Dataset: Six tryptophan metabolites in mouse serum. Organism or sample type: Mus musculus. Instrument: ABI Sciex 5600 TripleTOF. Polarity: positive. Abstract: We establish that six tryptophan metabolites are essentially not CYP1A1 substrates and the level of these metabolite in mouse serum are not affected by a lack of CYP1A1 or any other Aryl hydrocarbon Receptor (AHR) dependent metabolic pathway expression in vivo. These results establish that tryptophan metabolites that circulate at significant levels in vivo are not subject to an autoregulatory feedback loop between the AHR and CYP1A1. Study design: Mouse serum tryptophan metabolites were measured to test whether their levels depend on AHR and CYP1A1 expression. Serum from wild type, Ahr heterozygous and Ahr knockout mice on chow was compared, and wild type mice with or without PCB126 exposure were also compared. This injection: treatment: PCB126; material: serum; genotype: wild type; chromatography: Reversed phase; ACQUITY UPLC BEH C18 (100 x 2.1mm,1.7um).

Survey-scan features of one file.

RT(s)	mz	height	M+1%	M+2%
1050	373.213	1.3e4	23	-
1050	367.194	8.7e3	32	-
1050	509.327	4.0e3	-	-
1050	699.490	3.0e3	-	-
1050	391.285	2.8e3	-	-
1050	657.478	2.7e3	-	-
1050	673.463	2.7e3	-	-
1055	255.232	6.6e4	20	-
1055	237.222	4.3e4	18	-
1055	352.178	1.5e4	23	43
1055	219.211	7.2e3	-	-
1055	311.152	6.5e3	28	-
1055	348.324	4.5e3	27	-
1055	562.369	4.2e3	56	-
1055	520.340	4.0e3	-	-
1055	522.356	2.7e3	-	-
1055	604.297	2.6e3	42	-
1055	432.208	2.4e3	-	-
1055	350.180	2.4e3	-	-
1055	518.320	2.4e3	-	-
1057	621.304	5.7e3	45	17
1060	326.342	2.1e4	23	-
1067	381.300	2.8e3	-	-
1072	269.227	1.4e4	21	-
1072	286.229	1.1e4	-	-
1072	531.275	8.3e3	39	10
1072	603.293	7.9e3	-	-
1072	643.285	4.4e3	-	-
1072	553.257	3.4e3	36	-
1072	548.302	3.3e3	45	-
1076	313.274	3.4e3	-	-
1076	331.284	2.5e3	-	-
1079	306.252	4.4e4	6	-
1079	282.280	3.8e3	-	-
1079	343.194	3.0e3	-	-
1079	579.293	2.3e3	47	-
1081	305.248	8.9e4	-	-
1081	287.237	7.6e3	-	-
1081	361.168	7.6e3	27	49
1086	552.403	1.7e4	35	-
